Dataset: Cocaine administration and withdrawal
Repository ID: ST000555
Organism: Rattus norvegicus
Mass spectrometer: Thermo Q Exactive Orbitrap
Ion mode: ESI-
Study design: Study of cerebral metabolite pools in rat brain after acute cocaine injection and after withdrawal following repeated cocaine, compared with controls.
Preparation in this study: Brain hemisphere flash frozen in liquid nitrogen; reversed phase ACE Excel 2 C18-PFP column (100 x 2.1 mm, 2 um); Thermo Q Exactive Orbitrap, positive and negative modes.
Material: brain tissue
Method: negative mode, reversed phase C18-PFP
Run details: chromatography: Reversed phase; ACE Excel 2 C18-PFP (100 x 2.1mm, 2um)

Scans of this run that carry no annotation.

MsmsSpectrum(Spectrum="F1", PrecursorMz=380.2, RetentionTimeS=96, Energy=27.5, peakList=[(263.0,5),(308.1,100),(309.2,13),(362.1,20)])

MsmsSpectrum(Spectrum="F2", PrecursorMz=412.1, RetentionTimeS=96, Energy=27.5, peakList=[(128.1,7),(135.0,31),(283.1,100)])

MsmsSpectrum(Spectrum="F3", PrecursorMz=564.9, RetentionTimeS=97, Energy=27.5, peakList=[(282.3,100)])

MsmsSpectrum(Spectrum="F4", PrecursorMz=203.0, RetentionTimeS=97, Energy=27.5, peakList=[(96.9,4),(122.9,51),(173.0,100),(174.0,6),(202.9,9)])

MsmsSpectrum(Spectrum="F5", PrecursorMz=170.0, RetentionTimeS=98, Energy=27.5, peakList=[(67.1,15),(125.0,14),(126.0,69),(127.9,100),(142.0,14),(148.1,7),(151.0,9),(153.0,5)])

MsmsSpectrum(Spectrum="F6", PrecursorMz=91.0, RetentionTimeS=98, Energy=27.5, peakList=[(59.0,6),(71.0,9),(89.0,4),(90.9,100)])

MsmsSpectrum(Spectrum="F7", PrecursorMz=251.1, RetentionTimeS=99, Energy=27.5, peakList=[(121.0,20),(135.0,100),(136.0,5)])

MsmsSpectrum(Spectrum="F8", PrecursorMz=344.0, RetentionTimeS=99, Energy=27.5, peakList=[(190.0,33),(233.9,9),(282.1,20),(285.0,4),(300.0,100),(302.2,9),(326.1,7)])

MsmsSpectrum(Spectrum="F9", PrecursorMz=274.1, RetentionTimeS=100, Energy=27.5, peakList=[(173.1,11),(230.1,100)])

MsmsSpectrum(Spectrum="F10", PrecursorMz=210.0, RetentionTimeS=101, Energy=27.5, peakList=[(192.0,100)])

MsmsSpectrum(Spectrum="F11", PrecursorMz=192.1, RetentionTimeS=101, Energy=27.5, peakList=[(121.0,11),(133.0,11),(149.2,9),(150.0,100),(151.1,4),(165.1,5),(174.0,28),(192.0,95)])

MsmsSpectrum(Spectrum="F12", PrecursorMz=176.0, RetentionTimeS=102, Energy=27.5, peakList=[(129.0,1),(131.0,1),(132.0,1),(147.0,1),(148.0,6),(176.0,100)])

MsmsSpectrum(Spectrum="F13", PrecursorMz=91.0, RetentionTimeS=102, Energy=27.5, peakList=[(58.9,5),(70.9,8),(88.9,4),(90.9,100)])

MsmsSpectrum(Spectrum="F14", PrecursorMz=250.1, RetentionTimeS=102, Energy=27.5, peakList=[(78.9,81),(169.0,8),(170.2,10),(177.1,26),(179.9,100),(205.1,8),(231.0,6),(232.0,30),(233.1,9),(235.1,7)])

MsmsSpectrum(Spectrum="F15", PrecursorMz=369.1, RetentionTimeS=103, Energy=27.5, peakList=[(181.1,17),(199.0,62),(202.0,62),(211.1,12),(243.0,65),(249.2,18),(261.0,44),(271.2,22),(279.0,22),(352.1,100)])

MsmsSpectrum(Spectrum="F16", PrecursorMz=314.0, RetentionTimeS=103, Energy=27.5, peakList=[(270.0,100)])

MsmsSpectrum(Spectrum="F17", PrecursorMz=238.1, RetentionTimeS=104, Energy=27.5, peakList=[(194.0,100)])

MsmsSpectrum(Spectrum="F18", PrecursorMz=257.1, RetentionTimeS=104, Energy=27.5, peakList=[(100.0,12),(123.9,10),(125.0,100),(139.0,11),(166.9,17),(194.1,13),(196.1,27),(214.0,21),(238.0,32),(240.1,90)])

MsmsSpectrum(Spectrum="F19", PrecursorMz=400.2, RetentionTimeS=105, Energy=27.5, peakList=[(194.1,64),(356.1,100)])

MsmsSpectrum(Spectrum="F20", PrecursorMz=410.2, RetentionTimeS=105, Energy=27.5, peakList=[(229.2,4),(273.0,8),(290.1,100),(349.2,6),(392.1,23),(393.1,84)])

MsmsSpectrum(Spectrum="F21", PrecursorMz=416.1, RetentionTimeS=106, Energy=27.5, peakList=[(124.9,100),(126.1,4),(158.0,5),(175.9,8),(223.1,6),(230.0,30),(290.1,27),(373.0,32),(374.3,23),(399.2,13)])

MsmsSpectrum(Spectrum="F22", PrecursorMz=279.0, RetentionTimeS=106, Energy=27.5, peakList=[(143.9,5),(159.9,100),(235.1,9),(261.0,8)])

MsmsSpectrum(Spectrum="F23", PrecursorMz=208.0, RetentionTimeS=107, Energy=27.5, peakList=[(108.9,100),(110.0,6),(166.0,21),(208.1,22)])

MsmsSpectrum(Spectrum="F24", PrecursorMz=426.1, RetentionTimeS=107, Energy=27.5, peakList=[(135.0,100),(136.1,6),(158.0,19),(176.0,6),(217.9,10),(229.9,22),(252.0,5),(290.0,54),(291.1,6),(384.2,17)])

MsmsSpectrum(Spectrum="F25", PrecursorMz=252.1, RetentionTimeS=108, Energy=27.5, peakList=[(88.0,15),(119.0,14),(146.0,13),(163.0,11),(180.0,19),(208.1,100),(209.1,9)])

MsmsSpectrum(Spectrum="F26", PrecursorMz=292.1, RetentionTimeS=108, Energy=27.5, peakList=[(101.0,5),(130.0,14),(161.0,8),(172.1,5),(202.0,100),(232.0,10),(244.1,43),(274.0,9)])

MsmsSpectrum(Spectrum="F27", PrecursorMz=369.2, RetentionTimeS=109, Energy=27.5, peakList=[(181.1,10),(199.0,38),(202.0,35),(242.9,31),(249.1,12),(261.0,25),(271.1,11),(279.1,10),(341.2,16),(352.1,100)])

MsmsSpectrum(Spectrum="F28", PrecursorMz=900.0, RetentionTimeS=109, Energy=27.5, peakList=[(427.3,15),(517.1,25),(607.1,100)])

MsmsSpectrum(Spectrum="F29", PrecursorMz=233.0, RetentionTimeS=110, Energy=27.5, peakList=[(153.1,100)])

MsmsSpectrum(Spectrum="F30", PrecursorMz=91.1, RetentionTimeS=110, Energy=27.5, peakList=[(59.0,7),(71.0,8),(89.0,4),(90.9,100)])

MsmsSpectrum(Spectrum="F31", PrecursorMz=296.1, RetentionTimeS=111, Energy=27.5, peakList=[(133.0,10),(150.0,100),(151.1,6),(164.1,4),(205.9,13),(264.2,5),(278.0,5)])

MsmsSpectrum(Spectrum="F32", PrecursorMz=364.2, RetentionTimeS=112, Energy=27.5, peakList=[(277.1,100),(278.1,9)])

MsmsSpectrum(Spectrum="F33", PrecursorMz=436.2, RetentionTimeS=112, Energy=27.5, peakList=[(274.1,16),(316.2,7),(346.1,100),(347.3,18),(376.1,10),(392.1,7),(400.4,5),(417.5,6),(418.3,13)])

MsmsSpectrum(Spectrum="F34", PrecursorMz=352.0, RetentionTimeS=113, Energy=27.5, peakList=[(308.1,100)])

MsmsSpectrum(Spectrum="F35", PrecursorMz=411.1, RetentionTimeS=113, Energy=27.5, peakList=[(128.0,100),(133.9,71),(282.0,18)])

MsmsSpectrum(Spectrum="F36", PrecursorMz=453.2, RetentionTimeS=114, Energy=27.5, peakList=[(221.1,11),(231.1,100),(232.1,7),(303.2,7),(337.1,8),(343.2,5),(434.0,5),(435.1,12)])

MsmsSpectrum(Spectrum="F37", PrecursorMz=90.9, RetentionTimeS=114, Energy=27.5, peakList=[(58.9,8),(70.9,8),(88.9,3),(90.9,100)])

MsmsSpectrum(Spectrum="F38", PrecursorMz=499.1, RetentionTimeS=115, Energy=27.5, peakList=[(179.0,5),(210.2,4),(226.1,10),(254.1,17),(272.1,100),(481.1,7)])

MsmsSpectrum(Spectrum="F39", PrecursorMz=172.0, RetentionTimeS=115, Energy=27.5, peakList=[(154.1,100),(172.1,16)])

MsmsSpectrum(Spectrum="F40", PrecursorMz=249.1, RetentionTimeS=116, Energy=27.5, peakList=[(134.9,100)])

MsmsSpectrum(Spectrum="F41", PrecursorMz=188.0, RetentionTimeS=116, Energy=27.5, peakList=[(100.0,9),(116.1,28),(125.9,5),(143.3,12),(144.1,100),(170.1,4),(188.0,14)])

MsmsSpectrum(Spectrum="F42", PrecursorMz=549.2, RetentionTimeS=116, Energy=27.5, peakList=[(190.0,37),(192.1,14),(196.1,27),(310.1,23),(343.3,13),(352.1,63),(353.1,10),(354.2,54),(358.1,81),(387.1,100)])

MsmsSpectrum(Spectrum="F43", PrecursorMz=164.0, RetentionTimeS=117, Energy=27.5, peakList=[(147.1,100),(163.9,37)])

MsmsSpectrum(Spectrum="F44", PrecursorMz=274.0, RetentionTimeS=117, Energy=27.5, peakList=[(192.0,10),(194.1,100),(195.0,8)])

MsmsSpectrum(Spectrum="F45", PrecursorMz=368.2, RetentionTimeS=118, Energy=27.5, peakList=[(146.9,18),(164.1,100),(164.9,7),(206.0,6),(258.9,12),(287.2,16),(323.2,9),(324.3,6),(325.3,4),(351.2,20)])

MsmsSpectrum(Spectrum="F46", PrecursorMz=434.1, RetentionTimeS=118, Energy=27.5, peakList=[(192.0,30),(241.1,100),(242.0,7),(354.0,65),(355.2,11)])

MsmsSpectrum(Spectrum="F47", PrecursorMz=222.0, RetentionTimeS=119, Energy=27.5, peakList=[(178.1,100)])

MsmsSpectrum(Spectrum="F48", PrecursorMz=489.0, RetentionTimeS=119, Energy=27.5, peakList=[(178.0,51),(222.0,100)])

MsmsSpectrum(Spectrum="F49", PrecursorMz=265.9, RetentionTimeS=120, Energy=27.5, peakList=[(134.0,100),(222.1,4)])

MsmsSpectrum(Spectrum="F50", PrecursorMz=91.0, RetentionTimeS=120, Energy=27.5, peakList=[(58.9,7),(70.9,8),(89.0,5),(90.9,100)])

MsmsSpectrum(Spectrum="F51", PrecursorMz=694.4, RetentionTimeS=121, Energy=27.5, peakList=[(561.1,15),(573.8,5),(583.0,74),(583.8,12),(663.7,40),(664.4,6),(670.7,20),(676.5,35),(685.5,100),(686.4,5)])

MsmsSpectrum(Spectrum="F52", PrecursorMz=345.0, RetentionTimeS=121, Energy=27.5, peakList=[(263.0,20),(264.2,4),(265.1,100),(266.1,14)])

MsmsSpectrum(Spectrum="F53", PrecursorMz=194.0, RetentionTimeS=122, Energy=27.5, peakList=[(105.1,6),(121.1,10),(148.9,100),(149.9,7),(151.1,9),(166.0,9),(174.7,5),(176.8,5),(179.0,36),(194.1,75)])

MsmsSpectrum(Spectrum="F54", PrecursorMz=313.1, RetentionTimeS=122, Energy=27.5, peakList=[(233.1,100),(234.1,12),(268.0,18)])

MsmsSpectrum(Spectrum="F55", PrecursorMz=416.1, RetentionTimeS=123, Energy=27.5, peakList=[(206.1,6),(223.0,15),(292.1,100),(336.1,54),(354.1,10),(355.2,4),(372.0,12),(381.1,8),(398.0,17),(399.2,40)])

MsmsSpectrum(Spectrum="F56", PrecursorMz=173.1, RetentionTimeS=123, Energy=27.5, peakList=[(93.1,5),(131.1,5),(146.0,65),(147.1,3),(154.1,5),(155.0,4),(172.9,100)])

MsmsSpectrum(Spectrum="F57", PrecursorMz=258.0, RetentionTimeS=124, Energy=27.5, peakList=[(80.9,6),(178.0,100),(179.0,8)])

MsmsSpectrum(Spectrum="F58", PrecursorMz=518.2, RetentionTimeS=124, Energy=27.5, peakList=[(194.1,100)])

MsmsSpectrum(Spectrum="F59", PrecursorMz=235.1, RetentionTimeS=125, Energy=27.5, peakList=[(74.0,9),(160.0,100),(161.0,7),(191.1,55)])

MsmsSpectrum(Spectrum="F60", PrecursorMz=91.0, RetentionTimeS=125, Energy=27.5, peakList=[(59.0,6),(71.0,8),(89.0,4),(91.0,100)])

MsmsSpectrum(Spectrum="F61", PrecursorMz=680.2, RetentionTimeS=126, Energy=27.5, peakList=[(194.1,22),(221.1,12),(338.1,13),(383.2,16),(407.3,32),(409.2,7),(485.2,100),(486.2,14),(636.1,6),(661.0,7)])

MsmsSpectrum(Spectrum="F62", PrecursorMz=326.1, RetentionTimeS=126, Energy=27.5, peakList=[(161.0,4),(164.0,16),(236.0,100),(266.0,6),(278.1,53),(307.9,5)])

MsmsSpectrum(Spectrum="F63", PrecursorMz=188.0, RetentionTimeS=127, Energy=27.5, peakList=[(144.1,100)])

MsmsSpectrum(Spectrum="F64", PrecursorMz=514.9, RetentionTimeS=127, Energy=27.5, peakList=[(164.1,6),(188.0,100),(236.1,12),(278.1,4),(326.0,70)])

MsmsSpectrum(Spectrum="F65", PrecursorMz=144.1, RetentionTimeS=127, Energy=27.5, peakList=[(144.1,100)])

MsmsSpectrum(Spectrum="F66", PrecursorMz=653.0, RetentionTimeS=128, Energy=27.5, peakList=[(236.1,18),(278.1,8),(326.0,100)])

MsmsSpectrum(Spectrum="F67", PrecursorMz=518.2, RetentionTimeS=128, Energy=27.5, peakList=[(194.0,100),(195.1,4),(323.1,27)])

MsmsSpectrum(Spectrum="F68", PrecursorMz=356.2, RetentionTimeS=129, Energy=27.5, peakList=[(194.1,100)])

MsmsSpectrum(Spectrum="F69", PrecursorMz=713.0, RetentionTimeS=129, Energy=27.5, peakList=[(356.1,100)])

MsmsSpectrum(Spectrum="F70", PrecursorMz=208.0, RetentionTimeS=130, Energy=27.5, peakList=[(120.0,18),(121.1,9),(145.1,5),(146.1,7),(164.0,100),(190.1,8)])

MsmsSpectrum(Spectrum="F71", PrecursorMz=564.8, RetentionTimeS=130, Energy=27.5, peakList=[(354.2,6),(355.1,10),(356.0,100),(357.1,7),(358.2,8)])

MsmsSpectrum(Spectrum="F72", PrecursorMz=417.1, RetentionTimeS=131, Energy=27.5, peakList=[(207.3,8),(208.3,100)])

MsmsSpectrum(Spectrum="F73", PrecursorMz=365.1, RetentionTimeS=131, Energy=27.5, peakList=[(203.1,16),(274.9,100),(305.0,10),(317.1,30),(347.0,5)])

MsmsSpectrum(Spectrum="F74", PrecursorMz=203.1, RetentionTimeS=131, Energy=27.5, peakList=[(116.0,28),(142.1,11),(158.1,12),(159.0,100),(186.0,20)])

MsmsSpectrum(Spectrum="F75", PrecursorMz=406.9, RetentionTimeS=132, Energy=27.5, peakList=[(203.2,100)])

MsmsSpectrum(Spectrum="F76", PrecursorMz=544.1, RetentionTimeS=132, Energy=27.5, peakList=[(203.1,100)])

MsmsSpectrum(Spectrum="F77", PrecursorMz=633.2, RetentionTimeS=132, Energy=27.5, peakList=[(429.2,100),(430.1,32)])

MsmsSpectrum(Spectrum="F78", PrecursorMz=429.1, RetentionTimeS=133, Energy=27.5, peakList=[(203.0,23),(225.0,100),(226.1,7),(266.1,7),(298.1,11),(400.1,5)])

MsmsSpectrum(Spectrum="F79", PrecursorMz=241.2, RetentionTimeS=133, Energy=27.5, peakList=[(197.1,100),(198.1,9)])

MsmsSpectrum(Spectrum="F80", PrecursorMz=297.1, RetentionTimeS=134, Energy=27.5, peakList=[(144.0,52),(145.1,5),(146.2,6),(215.1,8),(217.0,100),(218.1,13),(233.0,33),(234.1,5)])

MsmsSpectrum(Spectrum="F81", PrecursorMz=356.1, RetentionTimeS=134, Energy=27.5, peakList=[(194.1,100)])

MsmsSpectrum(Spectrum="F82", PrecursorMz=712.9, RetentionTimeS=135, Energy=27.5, peakList=[(355.3,20),(356.0,100),(550.3,6),(662.6,7),(669.0,7),(694.0,4)])

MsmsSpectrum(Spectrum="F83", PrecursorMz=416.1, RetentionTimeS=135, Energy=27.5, peakList=[(373.3,8),(398.4,8),(399.1,100)])

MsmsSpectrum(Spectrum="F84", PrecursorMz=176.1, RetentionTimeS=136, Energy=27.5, peakList=[(112.9,1),(131.0,1),(132.0,1),(133.0,1),(147.8,7),(149.0,1),(156.9,1),(158.9,1),(176.0,100)])

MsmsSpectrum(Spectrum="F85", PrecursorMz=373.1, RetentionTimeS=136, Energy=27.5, peakList=[(148.9,100),(206.0,5),(223.1,52),(355.3,13),(356.0,29)])

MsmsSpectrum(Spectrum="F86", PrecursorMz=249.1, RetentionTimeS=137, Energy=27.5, peakList=[(113.0,4),(131.0,100),(174.1,8)])

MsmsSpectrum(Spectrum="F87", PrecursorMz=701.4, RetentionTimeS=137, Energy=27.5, peakList=[(568.2,14),(581.0,9),(589.8,50),(590.4,42),(661.6,4),(670.6,43),(671.4,5),(677.5,21),(683.6,37),(692.5,100)])

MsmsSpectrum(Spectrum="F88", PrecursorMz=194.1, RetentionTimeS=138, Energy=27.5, peakList=[(122.1,5),(123.0,100),(124.1,6),(135.0,21),(194.1,79)])

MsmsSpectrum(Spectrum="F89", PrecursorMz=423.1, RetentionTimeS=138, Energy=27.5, peakList=[(217.0,100),(218.1,8),(261.1,8),(379.1,30),(380.2,4)])

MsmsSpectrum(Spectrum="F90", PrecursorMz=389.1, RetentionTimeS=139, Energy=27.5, peakList=[(194.1,100)])

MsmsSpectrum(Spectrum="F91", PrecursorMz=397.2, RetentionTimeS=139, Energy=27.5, peakList=[(323.1,4),(324.3,20),(325.1,100),(326.2,30),(378.2,13),(397.2,23)])

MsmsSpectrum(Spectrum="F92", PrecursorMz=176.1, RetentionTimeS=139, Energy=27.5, peakList=[(131.1,1),(132.0,1),(133.0,1),(146.0,1),(146.9,2),(148.1,9),(149.0,1),(157.0,2),(159.0,2),(176.0,100)])

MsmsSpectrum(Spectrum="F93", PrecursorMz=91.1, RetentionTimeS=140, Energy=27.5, peakList=[(58.9,6),(70.9,10),(88.9,5),(90.9,100)])

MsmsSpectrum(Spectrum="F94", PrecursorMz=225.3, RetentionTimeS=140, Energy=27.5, peakList=[(81.0,15),(83.0,100),(125.1,10),(143.1,27),(207.1,64),(208.1,11),(209.2,5)])

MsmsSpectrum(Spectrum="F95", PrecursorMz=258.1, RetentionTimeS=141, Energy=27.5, peakList=[(74.0,15),(126.0,10),(145.2,6),(169.9,15),(178.1,13),(199.0,100),(212.2,6),(239.5,9),(240.2,43),(241.1,9)])

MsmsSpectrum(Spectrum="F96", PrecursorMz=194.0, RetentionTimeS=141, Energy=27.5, peakList=[(122.9,100),(123.9,6),(135.0,24),(194.0,61)])

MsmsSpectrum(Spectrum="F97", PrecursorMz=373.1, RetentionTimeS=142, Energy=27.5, peakList=[(149.0,100),(223.0,65),(285.1,6),(311.3,6),(355.1,20),(356.1,30)])

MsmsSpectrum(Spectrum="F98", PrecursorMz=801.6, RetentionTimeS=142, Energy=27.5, peakList=[(541.2,8),(663.0,4),(702.1,6),(783.3,22),(784.2,48),(792.7,100),(793.6,6)])

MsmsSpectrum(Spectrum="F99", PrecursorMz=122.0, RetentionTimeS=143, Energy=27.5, peakList=[(77.0,1),(77.9,10),(121.9,100)])

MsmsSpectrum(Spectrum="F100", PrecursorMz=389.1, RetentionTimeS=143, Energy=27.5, peakList=[(233.0,28),(263.0,21),(265.2,9),(277.1,16),(289.0,13),(307.1,82),(308.2,15),(309.1,100),(310.1,14),(374.0,4)])

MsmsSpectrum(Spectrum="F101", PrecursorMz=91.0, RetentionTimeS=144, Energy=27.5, peakList=[(59.0,6),(71.0,7),(89.0,4),(90.9,100)])

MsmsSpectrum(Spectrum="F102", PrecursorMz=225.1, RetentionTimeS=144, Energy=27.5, peakList=[(80.9,21),(83.0,100),(125.0,7),(143.1,27),(192.1,5),(207.0,70),(208.0,7),(209.1,4)])

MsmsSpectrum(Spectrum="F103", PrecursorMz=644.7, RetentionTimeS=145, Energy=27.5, peakList=[(592.9,29),(599.2,33),(600.1,32),(612.7,48),(614.0,29),(621.9,51),(625.1,45),(626.1,100),(627.3,73),(642.9,27)])

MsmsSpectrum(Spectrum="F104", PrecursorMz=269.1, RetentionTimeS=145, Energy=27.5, peakList=[(113.0,5),(130.9,48),(181.2,5),(194.1,13),(207.1,9),(225.1,42),(251.1,100),(255.1,10)])

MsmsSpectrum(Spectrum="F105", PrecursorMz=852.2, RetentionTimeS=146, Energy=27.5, peakList=[(499.1,22),(741.1,16),(742.0,11),(749.9,12),(820.2,59),(821.1,29),(829.2,18),(833.2,48),(834.1,20),(842.2,100)])

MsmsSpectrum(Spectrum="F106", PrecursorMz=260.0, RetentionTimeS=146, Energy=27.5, peakList=[(130.9,100)])

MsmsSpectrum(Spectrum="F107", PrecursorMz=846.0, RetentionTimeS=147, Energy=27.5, peakList=[(769.0,31),(797.3,31),(802.2,30),(806.4,49),(814.6,30),(822.7,28),(826.5,45),(827.8,100),(828.7,43),(829.7,29)])

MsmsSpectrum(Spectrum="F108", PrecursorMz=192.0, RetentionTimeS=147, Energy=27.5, peakList=[(121.0,8),(132.9,10),(149.1,6),(150.0,100),(151.1,6),(165.1,5),(173.9,30),(192.0,76)])

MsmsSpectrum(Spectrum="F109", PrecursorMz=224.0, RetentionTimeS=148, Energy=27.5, peakList=[(192.0,100)])

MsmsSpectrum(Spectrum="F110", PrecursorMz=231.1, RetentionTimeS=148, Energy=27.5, peakList=[(74.0,60),(155.9,100),(157.1,7),(187.1,5),(188.1,23),(189.1,4)])

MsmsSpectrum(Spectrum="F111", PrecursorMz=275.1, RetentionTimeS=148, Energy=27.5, peakList=[(108.9,8),(127.0,100),(128.0,5),(147.0,12),(230.2,5),(231.0,16),(232.1,4)])

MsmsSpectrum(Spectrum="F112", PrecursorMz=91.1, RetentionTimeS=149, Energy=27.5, peakList=[(59.0,7),(71.0,11),(89.0,3),(90.9,100)])

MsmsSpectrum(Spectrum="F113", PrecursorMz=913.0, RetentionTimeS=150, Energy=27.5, peakList=[(792.4,8),(801.6,100),(802.4,18)])

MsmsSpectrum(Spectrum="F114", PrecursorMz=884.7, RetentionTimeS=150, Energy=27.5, peakList=[(755.7,5),(764.7,34),(773.6,100),(774.5,11),(866.3,5)])

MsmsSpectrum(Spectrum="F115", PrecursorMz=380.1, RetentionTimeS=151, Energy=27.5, peakList=[(363.1,100),(364.0,6)])

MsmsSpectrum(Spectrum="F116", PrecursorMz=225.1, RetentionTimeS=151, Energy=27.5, peakList=[(80.9,16),(82.9,100),(125.0,9),(143.1,20),(180.0,7),(192.0,16),(193.1,4),(194.0,5),(206.0,4),(207.1,49)])

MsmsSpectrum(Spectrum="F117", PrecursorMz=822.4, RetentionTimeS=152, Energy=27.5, peakList=[(782.7,10),(791.7,100),(792.6,11),(795.5,10),(796.3,5),(800.6,20),(801.4,7),(804.7,91),(805.6,13),(813.5,40)])

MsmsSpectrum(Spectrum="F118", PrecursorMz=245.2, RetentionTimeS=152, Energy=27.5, peakList=[(115.9,5),(203.0,100),(204.1,13)])
